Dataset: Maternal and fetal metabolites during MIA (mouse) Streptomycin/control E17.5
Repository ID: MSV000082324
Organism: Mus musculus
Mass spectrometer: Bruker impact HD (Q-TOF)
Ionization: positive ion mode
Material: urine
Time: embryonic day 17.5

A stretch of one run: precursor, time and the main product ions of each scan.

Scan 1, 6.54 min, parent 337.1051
M/Z | norm. int.
80.9483 | 8
83.0206 | 13
176.9381 | 5
179.0633 | 10
185.0516 | 12
204.9399 | 9
216.9067 | 8
241.0192 | 11
251.9457 | 14
274.9887 | 11
276.9520 | 6
294.9738 | 9
296.8963 | 5
297.7266 | 5
315.8876 | 12
335.2227 | 11
335.2547 | 8
337.1059 | 100

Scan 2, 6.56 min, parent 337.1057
M/Z | norm. int.
83.0215 | 8
99.1155 | 9
143.0380 | 9
158.9626 | 6
181.0723 | 9
193.1314 | 10
217.0102 | 10
224.9078 | 8
250.9404 | 8
253.8837 | 10
254.9069 | 9
271.2674 | 13
279.0251 | 10
300.8766 | 8
304.0636 | 12
310.8710 | 8
335.2140 | 14
337.1056 | 100

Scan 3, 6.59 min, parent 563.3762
M/Z | norm. int.
95.0106 | 5
157.0854 | 5
158.9654 | 10
256.2311 | 4
306.1767 | 4
347.9335 | 4
358.8918 | 4
365.9666 | 4
369.9536 | 5
388.8456 | 5
442.5044 | 4
463.9246 | 4
507.4784 | 4
515.7288 | 6
519.4918 | 4
523.8280 | 4
534.2261 | 4
563.3765 | 100

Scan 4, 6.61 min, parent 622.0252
M/Z | norm. int.
80.9472 | 7
135.0027 | 14
158.9623 | 8
215.1357 | 8
245.9415 | 7
274.9301 | 8
337.0271 | 8
351.9598 | 9
384.9174 | 8
396.8683 | 10
413.9764 | 9
482.9231 | 7
540.0076 | 9
540.9981 | 9
558.0191 | 7
559.1268 | 10
564.6595 | 9
622.0259 | 100

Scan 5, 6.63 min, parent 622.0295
M/Z | norm. int.
140.0608 | 9
163.9952 | 7
178.0042 | 7
221.9346 | 9
227.9249 | 8
245.9385 | 10
265.9424 | 7
269.9242 | 10
327.9450 | 7
346.1698 | 7
411.9858 | 7
444.8932 | 7
454.8342 | 7
502.8189 | 12
521.1500 | 7
533.9137 | 8
539.9039 | 8
622.0284 | 100

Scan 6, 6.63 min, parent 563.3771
M/Z | norm. int.
135.0106 | 5
136.9692 | 4
200.9986 | 4
240.9405 | 3
243.1728 | 4
256.1324 | 3
259.1144 | 4
364.9866 | 4
415.9781 | 4
434.9360 | 4
445.8472 | 4
458.7659 | 4
462.8621 | 5
502.7674 | 5
510.0103 | 4
560.4470 | 3
561.2793 | 7
563.3796 | 100

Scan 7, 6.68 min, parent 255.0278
M/Z | norm. int.
83.0204 | 19
137.0026 | 13
151.0741 | 11
152.9758 | 13
155.0151 | 33
170.9883 | 25
177.0290 | 25
194.9727 | 19
194.9949 | 44
195.0364 | 36
212.9301 | 22
213.0081 | 100
215.0035 | 13
229.0033 | 13
229.9966 | 11
231.9376 | 15
239.1494 | 13
249.0015 | 43

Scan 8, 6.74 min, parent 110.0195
M/Z | norm. int.
78.0022 | 39
87.0051 | 44
96.0100 | 100
98.0119 | 28
99.0101 | 41
105.0098 | 35
106.0131 | 26

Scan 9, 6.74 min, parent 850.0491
M/Z | norm. int.
200.1020 | 7
295.1071 | 7
307.9010 | 9
353.9470 | 6
460.2587 | 7
504.8649 | 10
514.8393 | 7
563.9700 | 10
583.9766 | 10
638.7598 | 6
675.9901 | 25
749.7211 | 7
761.0441 | 8
767.1330 | 8
807.9977 | 100
809.0139 | 12
810.0173 | 8
850.0564 | 41

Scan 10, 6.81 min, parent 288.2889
M/Z | norm. int.
99.1129 | 5
100.9766 | 4
106.0853 | 8
107.0850 | 9
113.0630 | 11
118.9910 | 8
204.9850 | 6
243.9638 | 6
252.9464 | 6
288.2870 | 100

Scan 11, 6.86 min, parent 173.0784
M/Z | norm. int.
84.9601 | 10
88.0205 | 9
113.0375 | 15
122.0119 | 6
132.0048 | 12
144.9904 | 8
150.0135 | 56
152.0133 | 6
173.0795 | 100

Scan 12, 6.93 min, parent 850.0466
M/Z | norm. int.
164.0226 | 11
246.9160 | 11
350.3887 | 10
523.9622 | 10
623.0975 | 9
626.8391 | 13
648.8531 | 10
676.0057 | 12
677.5804 | 11
693.9993 | 9
733.6896 | 10
793.0835 | 11
807.8638 | 13
807.9982 | 100
809.0034 | 28
811.0263 | 9
847.1459 | 13
850.0511 | 49

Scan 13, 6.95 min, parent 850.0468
M/Z | norm. int.
172.1111 | 9
308.8972 | 11
437.1942 | 10
439.9964 | 10
495.7734 | 8
543.9551 | 13
563.9590 | 10
600.7830 | 9
675.9661 | 12
712.9095 | 8
725.0704 | 9
791.4276 | 10
807.9313 | 10
807.9969 | 100
809.0158 | 8
810.0374 | 15
810.5693 | 8
846.2968 | 11

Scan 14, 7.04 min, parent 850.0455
M/Z | norm. int.
84.0466 | 14
112.0210 | 10
183.1553 | 15
245.9296 | 9
430.8366 | 13
431.9461 | 11
557.0252 | 10
563.9366 | 10
675.9966 | 12
706.6835 | 9
742.9468 | 15
774.3015 | 11
804.8231 | 11
807.9000 | 12
807.9924 | 100
808.9819 | 19
809.0274 | 21
850.0435 | 39

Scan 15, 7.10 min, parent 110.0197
M/Z | norm. int.
77.9975 | 15
87.0044 | 49
88.0054 | 16
95.0106 | 13
96.0097 | 100
97.0136 | 22
98.0126 | 31
99.0186 | 24
100.0080 | 9
105.0141 | 13

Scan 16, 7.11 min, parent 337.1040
M/Z | norm. int.
119.0863 | 12
122.9880 | 8
151.0946 | 10
165.0487 | 10
200.8592 | 10
202.8928 | 10
227.9974 | 10
257.9842 | 10
261.1437 | 8
273.1512 | 12
275.1965 | 8
276.0715 | 9
280.1885 | 8
304.9120 | 7
308.9008 | 9
324.9102 | 10
335.1900 | 16
337.1064 | 100

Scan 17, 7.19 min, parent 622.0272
M/Z | norm. int.
288.9432 | 10
289.9488 | 10
290.0042 | 9
303.9020 | 9
350.9370 | 12
359.2099 | 9
373.9683 | 9
414.9625 | 11
415.9601 | 17
450.4725 | 10
456.8942 | 11
464.7890 | 9
476.8482 | 9
505.8131 | 12
540.0068 | 14
619.4074 | 39
620.4162 | 15
622.0318 | 100

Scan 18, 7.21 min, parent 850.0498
M/Z | norm. int.
178.0648 | 11
244.0897 | 13
258.9643 | 13
311.1491 | 11
325.8820 | 14
341.9133 | 11
431.9472 | 13
437.1909 | 14
448.9721 | 13
612.9368 | 11
722.7941 | 14
788.8756 | 12
791.8657 | 13
793.8962 | 11
808.0018 | 100
808.9943 | 23
809.9921 | 16
850.0433 | 50

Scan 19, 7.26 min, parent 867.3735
M/Z | norm. int.
453.1675 | 100
454.1708 | 29
455.1713 | 12

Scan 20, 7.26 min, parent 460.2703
M/Z | norm. int.
83.0211 | 10
119.0876 | 100
120.0895 | 9
129.0575 | 8
135.0825 | 18
263.1248 | 11
281.1408 | 21
282.1416 | 9
288.9530 | 12
309.0355 | 9
368.0529 | 9
370.8004 | 10
394.4712 | 14
405.0642 | 13
415.2097 | 65
416.2212 | 18
417.0460 | 9
460.2722 | 30

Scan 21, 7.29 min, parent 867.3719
M/Z | norm. int.
437.1846 | 5
453.0965 | 6
453.1680 | 100
454.1697 | 29
455.1762 | 12

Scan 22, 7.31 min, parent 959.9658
M/Z | norm. int.
80.9464 | 11
130.9556 | 12
158.9663 | 10
388.9620 | 14
397.1826 | 10
454.8080 | 11
471.4679 | 12
493.2608 | 13
624.8820 | 10
717.4527 | 14
753.2897 | 10
764.0549 | 11
796.9681 | 10
812.3975 | 10
833.7100 | 12
855.7662 | 16
899.0326 | 10
959.9646 | 100

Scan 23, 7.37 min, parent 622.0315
M/Z | norm. int.
158.9663 | 8
164.9621 | 10
212.0851 | 7
233.9748 | 7
266.9904 | 9
287.9234 | 8
301.0760 | 19
308.8411 | 15
314.8008 | 7
326.9582 | 12
413.9881 | 8
457.9853 | 9
494.7425 | 8
540.0037 | 11
542.3863 | 8
558.0200 | 7
619.3967 | 8
622.0244 | 100

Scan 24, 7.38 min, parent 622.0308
M/Z | norm. int.
188.9083 | 8
210.9651 | 8
216.9185 | 8
224.9424 | 8
243.9412 | 15
246.9212 | 8
252.9387 | 13
260.9436 | 8
352.9545 | 8
455.9912 | 10
472.9926 | 14
486.8358 | 11
500.8401 | 8
527.0046 | 10
539.3954 | 9
541.0070 | 8
561.8455 | 8
622.0311 | 100

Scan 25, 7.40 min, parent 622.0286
M/Z | norm. int.
85.1008 | 8
234.9147 | 8
245.9362 | 8
266.9277 | 11
268.0010 | 8
270.9814 | 9
292.9315 | 7
302.0433 | 11
358.8384 | 8
382.8422 | 10
394.9026 | 8
455.9865 | 9
505.1313 | 7
540.0067 | 12
576.8640 | 8
603.8332 | 7
619.4009 | 17
622.0319 | 100

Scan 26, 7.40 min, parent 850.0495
M/Z | norm. int.
200.1331 | 11
231.0277 | 10
248.9126 | 27
250.9066 | 12
346.8050 | 9
410.9405 | 11
437.1889 | 13
503.9443 | 9
523.9996 | 11
563.9782 | 10
636.7127 | 9
675.9733 | 17
786.6934 | 9
807.2390 | 9
808.0038 | 100
809.0015 | 9
810.0153 | 12
850.0448 | 48

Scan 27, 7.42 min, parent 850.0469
M/Z | norm. int.
170.9475 | 8
232.9165 | 8
251.0963 | 7
254.9789 | 9
289.9499 | 7
492.8220 | 10
497.2208 | 11
591.8544 | 10
631.5770 | 8
675.9937 | 14
687.0154 | 8
709.7891 | 7
725.8225 | 9
735.9180 | 8
808.0013 | 100
808.9877 | 20
812.9128 | 7
850.0533 | 42

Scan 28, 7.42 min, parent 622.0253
M/Z | norm. int.
176.9722 | 7
186.2285 | 6
208.9268 | 8
224.9908 | 7
254.9178 | 9
260.9587 | 6
262.9314 | 7
268.9280 | 6
278.1530 | 6
287.9412 | 7
290.8798 | 7
331.9526 | 8
346.8505 | 7
381.0026 | 6
487.7689 | 11
601.1589 | 6
620.3918 | 12
622.0320 | 100

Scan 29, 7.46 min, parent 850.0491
M/Z | norm. int.
236.9583 | 12
273.9719 | 9
386.8291 | 9
391.9385 | 9
392.1671 | 12
427.2285 | 11
504.7870 | 13
543.9534 | 14
598.7081 | 10
616.8491 | 9
658.5749 | 8
661.2322 | 9
675.9888 | 22
758.7971 | 9
808.0070 | 100
809.0214 | 17
809.9615 | 8
850.0433 | 44

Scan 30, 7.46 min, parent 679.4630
M/Z | norm. int.
83.0217 | 10
124.9330 | 4
158.9633 | 8
212.8654 | 6
217.0739 | 4
248.1208 | 6
293.2207 | 4
302.9076 | 5
399.9316 | 5
544.9941 | 5
550.8430 | 6
600.0330 | 5
612.8401 | 7
613.9471 | 5
616.9909 | 6
617.7553 | 4
651.1033 | 5
679.4614 | 100

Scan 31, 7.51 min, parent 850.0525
M/Z | norm. int.
175.9923 | 9
217.9703 | 9
328.9638 | 12
337.9553 | 9
373.1903 | 11
451.9484 | 16
563.9616 | 21
620.6484 | 11
627.0531 | 9
628.8286 | 10
648.7015 | 9
652.7755 | 9
724.7366 | 9
772.8103 | 13
777.4614 | 12
807.9981 | 100
808.9905 | 13
809.0223 | 18

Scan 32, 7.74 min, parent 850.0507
M/Z | norm. int.
82.9413 | 9
140.0683 | 8
161.1267 | 10
165.9949 | 8
194.0009 | 9
266.9237 | 10
297.9301 | 9
322.9817 | 8
483.2321 | 8
522.7468 | 9
543.9683 | 8
580.7043 | 8
672.7901 | 15
675.9801 | 9
807.9001 | 13
808.0110 | 100
808.9958 | 22
850.0581 | 17

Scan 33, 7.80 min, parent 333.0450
M/Z | norm. int.
127.1320 | 34
149.0517 | 38
155.0174 | 38
155.1819 | 40
172.9067 | 51
177.1301 | 55
220.0554 | 38
248.8932 | 42
248.9958 | 100
273.0016 | 60
280.9200 | 37
284.2903 | 72
288.9289 | 43
291.0242 | 40
291.2767 | 35
293.0389 | 37
314.2897 | 51
327.0294 | 40

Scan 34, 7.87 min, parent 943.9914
M/Z | norm. int.
83.0187 | 12
135.0051 | 9
185.0001 | 9
185.0828 | 10
281.8937 | 9
299.9221 | 9
306.9813 | 9
335.1033 | 9
339.1321 | 12
349.9489 | 10
358.8406 | 12
457.2816 | 9
479.2710 | 9
514.2490 | 8
838.7186 | 9
882.8425 | 8
888.2674 | 10
943.9949 | 100

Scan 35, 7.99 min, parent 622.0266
M/Z | norm. int.
100.9942 | 12
163.0349 | 10
165.0190 | 12
208.9693 | 9
225.9174 | 11
246.8799 | 10
248.9152 | 10
268.9327 | 14
284.0206 | 10
294.3645 | 10
294.9414 | 10
351.9653 | 10
404.8609 | 12
441.8214 | 10
500.8035 | 12
559.0026 | 9
564.8511 | 10
622.0287 | 100

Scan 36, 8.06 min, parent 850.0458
M/Z | norm. int.
319.9285 | 6
320.9688 | 6
357.1591 | 6
359.9399 | 7
360.8313 | 7
430.8396 | 6
431.9475 | 6
541.7139 | 7
626.7845 | 10
675.9406 | 7
675.9825 | 23
716.9406 | 6
742.8119 | 6
760.7191 | 6
784.0162 | 7
808.0062 | 100
809.0077 | 12
850.0559 | 25

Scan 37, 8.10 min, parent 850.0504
M/Z | norm. int.
136.9187 | 7
365.9568 | 8
392.9904 | 7
503.0291 | 9
543.9571 | 8
555.7781 | 7
568.8857 | 9
577.9005 | 9
669.1972 | 8
675.9883 | 8
676.9819 | 6
695.1070 | 6
734.6394 | 10
780.7599 | 6
807.9411 | 16
807.9982 | 100
809.0132 | 8
850.0461 | 26

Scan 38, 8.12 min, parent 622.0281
M/Z | norm. int.
185.9533 | 7
232.9252 | 11
245.9528 | 11
252.1414 | 8
266.9257 | 13
286.9754 | 7
332.9942 | 11
333.0719 | 7
393.9740 | 11
490.0218 | 10
497.8445 | 10
514.8766 | 7
539.9138 | 11
544.7941 | 8
555.8151 | 7
583.8682 | 8
598.4371 | 8
622.0307 | 100

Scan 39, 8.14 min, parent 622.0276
M/Z | norm. int.
178.9960 | 8
268.9162 | 7
290.9374 | 15
293.7089 | 8
331.9637 | 9
352.0298 | 9
371.1569 | 8
371.8342 | 7
386.8542 | 7
393.9611 | 7
401.8976 | 9
428.5086 | 11
476.0052 | 7
477.9872 | 9
479.9400 | 8
540.0066 | 20
598.0300 | 10
622.0245 | 100

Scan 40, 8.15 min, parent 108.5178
M/Z | norm. int.
77.9989 | 39
87.0052 | 76
95.0131 | 100
95.9993 | 49
105.0116 | 91

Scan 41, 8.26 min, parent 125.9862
M/Z | norm. int.
84.9594 | 100
99.0177 | 15
99.1085 | 8
116.9795 | 16
118.9698 | 8
122.9627 | 16

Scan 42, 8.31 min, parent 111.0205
M/Z | norm. int.
88.0042 | 50
88.0206 | 13
90.0086 | 13
93.9562 | 7
96.0113 | 39
97.0095 | 90
98.0067 | 42
100.0116 | 28
100.0306 | 11
106.0154 | 100
107.0106 | 12
109.0168 | 28

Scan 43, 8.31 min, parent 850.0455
M/Z | norm. int.
223.1069 | 10
226.9517 | 10
242.9998 | 8
245.9373 | 8
256.9695 | 9
358.1732 | 8
363.7697 | 8
372.9077 | 11
543.9639 | 11
590.7964 | 10
623.8712 | 10
655.9609 | 9
730.7800 | 9
742.7839 | 9
778.6320 | 10
786.6725 | 10
808.0027 | 100
809.0152 | 16

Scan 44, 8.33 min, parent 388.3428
M/Z | norm. int.
82.9477 | 8
129.0911 | 92
144.0441 | 9
176.8726 | 7
214.0378 | 7
226.0469 | 7
231.0198 | 7
254.2113 | 7
254.9266 | 9
274.9382 | 8
286.8726 | 7
288.8726 | 8
304.9580 | 8
310.9921 | 9
315.9598 | 8
326.9632 | 8
346.7961 | 7
388.3412 | 100

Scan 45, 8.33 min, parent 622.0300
M/Z | norm. int.
182.9668 | 8
254.9933 | 11
274.9359 | 8
311.9483 | 14
365.4136 | 8
368.9464 | 8
382.9177 | 9
392.0079 | 10
398.9240 | 8
413.9861 | 12
426.7844 | 8
558.0062 | 13
584.2224 | 10
602.8036 | 11
619.3167 | 15
619.3680 | 44
620.3674 | 10
622.0298 | 100

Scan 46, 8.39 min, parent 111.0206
M/Z | norm. int.
87.0039 | 52
88.0124 | 18
89.0010 | 13
92.0047 | 10
96.0113 | 13
96.1120 | 14
97.0100 | 100
98.0070 | 14
99.0113 | 34
99.9471 | 7
100.0118 | 14
100.0234 | 11
101.0094 | 13
102.0196 | 8
106.0155 | 76
107.0140 | 40
108.9249 | 7
109.0175 | 12

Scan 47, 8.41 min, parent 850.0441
M/Z | norm. int.
211.0884 | 9
228.8997 | 10
304.9520 | 11
388.8592 | 12
451.9633 | 17
454.8954 | 11
460.9940 | 9
541.9652 | 11
628.9122 | 11
650.7830 | 9
695.9798 | 14
737.0532 | 11
787.1788 | 10
805.2401 | 11
808.0066 | 100
808.9922 | 30
809.0540 | 9
850.0341 | 36

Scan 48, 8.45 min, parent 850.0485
M/Z | norm. int.
236.9430 | 7
249.0185 | 10
257.9626 | 8
325.2048 | 7
366.1778 | 9
371.1586 | 8
437.8826 | 8
500.7226 | 6
618.5359 | 6
631.8337 | 6
675.8571 | 9
747.8893 | 8
796.7651 | 7
807.9948 | 100
809.0009 | 29
812.9453 | 7
847.4205 | 8
850.0445 | 45

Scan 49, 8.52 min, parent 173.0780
M/Z | norm. int.
120.9807 | 9
130.9653 | 5
132.0095 | 7
139.0068 | 11
147.9485 | 7
148.0347 | 12
148.9740 | 11
150.0125 | 24
155.9622 | 8
155.9803 | 14
168.9328 | 7
173.0805 | 100

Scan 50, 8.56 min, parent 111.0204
M/Z | norm. int.
87.0052 | 36
88.0049 | 54
89.9538 | 15
96.0092 | 15
96.9835 | 18
97.0101 | 100
98.0067 | 31
99.0107 | 31
100.0148 | 23
106.0154 | 89
106.1035 | 9
108.0133 | 16
108.9563 | 11
109.0185 | 65
111.0215 | 49

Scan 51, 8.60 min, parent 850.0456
M/Z | norm. int.
99.9925 | 10
200.9259 | 15
291.0220 | 10
348.9672 | 13
374.9865 | 20
402.3698 | 14
486.7369 | 12
518.7115 | 10
543.9628 | 11
563.9639 | 19
605.3123 | 11
633.0781 | 16
657.2385 | 10
675.9574 | 11
788.9971 | 12
807.9349 | 20
808.0158 | 100
809.0099 | 19

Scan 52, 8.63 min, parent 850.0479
M/Z | norm. int.
90.9760 | 8
176.9899 | 8
190.9747 | 9
247.9260 | 8
251.9986 | 8
266.9265 | 7
299.9309 | 12
516.0056 | 10
544.0139 | 9
553.7952 | 8
561.7198 | 7
742.5555 | 8
778.9324 | 9
807.9111 | 10
807.9963 | 100
808.9991 | 24
810.0073 | 14
850.0526 | 38

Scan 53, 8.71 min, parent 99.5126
M/Z | norm. int.
87.0025 | 100
88.0059 | 48
96.0096 | 44
97.0013 | 71
97.0122 | 65
97.9984 | 71

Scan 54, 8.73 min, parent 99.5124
M/Z | norm. int.
79.0175 | 21
87.0000 | 30
88.0051 | 18
90.9472 | 12
96.0109 | 30
97.0098 | 100
98.0048 | 18

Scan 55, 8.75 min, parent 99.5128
M/Z | norm. int.
87.0450 | 40
88.0003 | 86
88.0222 | 55
97.0090 | 100
98.0064 | 40

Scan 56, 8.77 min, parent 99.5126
M/Z | norm. int.
74.9371 | 44
87.0031 | 67
88.0054 | 100
88.0258 | 57
96.0062 | 52
96.1248 | 28
97.0080 | 70
98.0056 | 52

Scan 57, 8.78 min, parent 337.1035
M/Z | norm. int.
162.1165 | 14
177.0424 | 9
193.0001 | 9
209.9352 | 9
212.9590 | 10
214.9146 | 14
233.8662 | 10
235.1831 | 10
242.8429 | 15
252.9393 | 19
253.9554 | 12
262.9248 | 12
277.1776 | 15
283.1489 | 10
292.1601 | 9
294.9668 | 13
309.9021 | 13
337.1040 | 100

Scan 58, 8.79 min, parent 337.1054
M/Z | norm. int.
83.0868 | 10
126.0232 | 10
141.1695 | 13
174.9782 | 8
181.0294 | 14
222.9032 | 17
250.8348 | 9
250.9285 | 11
268.8110 | 8
278.8900 | 7
283.1435 | 8
288.9449 | 10
294.9673 | 11
298.7885 | 12
311.1499 | 12
319.2496 | 10
335.1251 | 8
337.1047 | 100

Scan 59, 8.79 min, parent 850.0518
M/Z | norm. int.
182.9593 | 8
227.9321 | 14
241.9520 | 8
292.9529 | 8
378.8467 | 9
431.9453 | 10
523.9615 | 11
563.9662 | 9
593.3367 | 9
617.2466 | 9
694.0060 | 13
718.8838 | 8
727.8352 | 10
807.8984 | 14
807.9976 | 100
809.0010 | 21
810.0069 | 9
850.0494 | 33

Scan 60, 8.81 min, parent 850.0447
M/Z | norm. int.
83.0183 | 13
165.9371 | 22
186.8901 | 12
291.2221 | 16
557.2411 | 13
563.9819 | 13
580.3657 | 16
650.7359 | 15
655.9909 | 14
675.9359 | 15
676.0262 | 16
789.1505 | 12
806.1228 | 13
807.8513 | 16
807.9313 | 14
807.9987 | 100
808.9988 | 25
850.0497 | 48

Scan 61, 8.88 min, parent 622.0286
M/Z | norm. int.
282.2478 | 7
289.9468 | 8
331.9482 | 23
333.9380 | 9
419.2101 | 10
420.9006 | 9
450.7229 | 7
477.9888 | 13
492.8651 | 7
518.3984 | 8
521.7293 | 10
540.0006 | 19
557.7228 | 7
573.3622 | 8
582.7395 | 8
584.0500 | 9
619.3631 | 15
622.0263 | 100

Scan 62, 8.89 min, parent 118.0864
M/Z | norm. int.
94.9429 | 5
118.0849 | 100

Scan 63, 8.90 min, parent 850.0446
M/Z | norm. int.
96.9219 | 10
135.0016 | 11
175.9875 | 17
221.9172 | 10
232.9152 | 20
245.9398 | 12
278.1490 | 10
350.8103 | 12
352.8830 | 13
538.8911 | 10
540.9034 | 14
604.5670 | 11
675.9882 | 14
808.0085 | 100
809.0164 | 26
809.9911 | 10
811.0428 | 13
850.0557 | 82

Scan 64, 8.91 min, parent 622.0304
M/Z | norm. int.
158.9497 | 10
176.9509 | 9
197.0601 | 8
245.9381 | 11
274.8470 | 7
288.9253 | 8
310.9529 | 8
426.3525 | 11
455.9851 | 10
458.7641 | 8
478.5289 | 10
486.8259 | 8
532.3376 | 8
552.2062 | 8
562.1208 | 7
619.3590 | 8
620.3992 | 11
622.0311 | 100

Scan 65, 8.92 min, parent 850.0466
M/Z | norm. int.
156.0041 | 5
250.9099 | 7
352.3277 | 8
378.8956 | 6
388.9961 | 6
417.9546 | 6
473.7584 | 5
523.9553 | 8
563.9670 | 11
655.1288 | 6
656.5788 | 5
675.9866 | 9
804.7706 | 6
807.8895 | 10
808.0084 | 100
809.0091 | 18
810.0015 | 6
850.0339 | 24

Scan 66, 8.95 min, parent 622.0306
M/Z | norm. int.
127.9160 | 8
133.0826 | 7
137.0035 | 9
218.1600 | 9
226.9123 | 7
233.2008 | 10
243.9329 | 7
270.9222 | 7
301.0931 | 7
301.8496 | 12
439.2664 | 11
456.7084 | 8
488.8038 | 8
492.8307 | 11
540.0128 | 13
572.9974 | 7
573.3528 | 11
622.0300 | 100

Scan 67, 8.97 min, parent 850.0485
M/Z | norm. int.
80.9472 | 6
136.9245 | 6
140.0664 | 5
235.9780 | 7
246.9279 | 8
310.9749 | 6
469.8481 | 7
472.9331 | 6
543.9644 | 5
577.8051 | 6
599.1654 | 10
654.6763 | 6
694.0046 | 7
765.0886 | 5
807.8478 | 8
807.9977 | 100
809.0066 | 8
850.0401 | 32

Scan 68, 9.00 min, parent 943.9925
M/Z | norm. int.
187.0596 | 9
492.6803 | 6
552.7706 | 8
570.8090 | 8
575.7758 | 7
620.0784 | 7
672.5891 | 6
691.5328 | 6
737.6124 | 6
738.9034 | 7
743.0206 | 9
748.8363 | 7
821.2175 | 11
841.5526 | 7
871.6669 | 7
918.0381 | 7
940.0470 | 7
943.9902 | 100

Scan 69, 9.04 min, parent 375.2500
M/Z | norm. int.
84.9609 | 9
97.0625 | 9
139.1862 | 9
169.2024 | 13
191.0704 | 9
206.9297 | 9
212.0783 | 7
226.9037 | 8
232.9898 | 9
268.8525 | 8
272.9492 | 7
288.2377 | 12
288.8970 | 9
300.8474 | 9
314.1064 | 8
328.8557 | 11
341.8257 | 9
375.2530 | 100

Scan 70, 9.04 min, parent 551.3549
M/Z | norm. int.
95.0108 | 7
115.9607 | 7
158.9579 | 10
314.3783 | 7
338.4161 | 7
388.8239 | 9
415.8201 | 9
446.8445 | 7
467.9249 | 7
516.8080 | 9
519.5073 | 14
527.9447 | 7
527.9965 | 17
528.9916 | 13
532.8639 | 7
537.0073 | 14
539.9820 | 9
551.3529 | 100

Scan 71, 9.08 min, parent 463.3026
M/Z | norm. int.
83.0200 | 6
176.8840 | 8
187.0924 | 6
191.9970 | 9
248.9398 | 6
319.7834 | 5
330.9125 | 5
338.1795 | 6
360.8915 | 8
371.2302 | 11
379.2280 | 6
379.8891 | 10
394.8159 | 6
402.9682 | 6
424.8564 | 7
424.9102 | 5
438.7941 | 6
463.3049 | 100

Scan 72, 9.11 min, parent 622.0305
M/Z | norm. int.
95.0841 | 62
162.9787 | 64
243.9150 | 62
243.9346 | 56
267.9360 | 52
308.9478 | 68
322.8708 | 50
332.8157 | 58
408.7852 | 76
413.9907 | 56
415.9741 | 62
435.9757 | 56
446.9537 | 70
477.9881 | 76
518.8452 | 70
536.9244 | 54
540.0015 | 92
619.3754 | 100

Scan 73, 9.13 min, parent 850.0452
M/Z | norm. int.
143.0571 | 11
185.0431 | 12
246.9306 | 11
248.9187 | 14
263.9467 | 11
266.9257 | 11
297.8883 | 12
297.9320 | 15
338.9317 | 16
470.9660 | 10
471.9573 | 11
498.2921 | 15
682.9742 | 11
772.2156 | 11
795.1091 | 10
807.9991 | 100
809.0134 | 23
850.0458 | 45

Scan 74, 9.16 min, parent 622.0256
M/Z | norm. int.
98.9937 | 10
159.1101 | 11
229.9605 | 9
245.9319 | 9
287.9564 | 9
290.9244 | 9
410.9069 | 9
413.9771 | 9
417.7422 | 9
455.9856 | 21
496.9019 | 9
524.9310 | 12
549.6616 | 10
558.0168 | 9
562.1560 | 9
564.7883 | 11
619.3565 | 10
622.0281 | 100
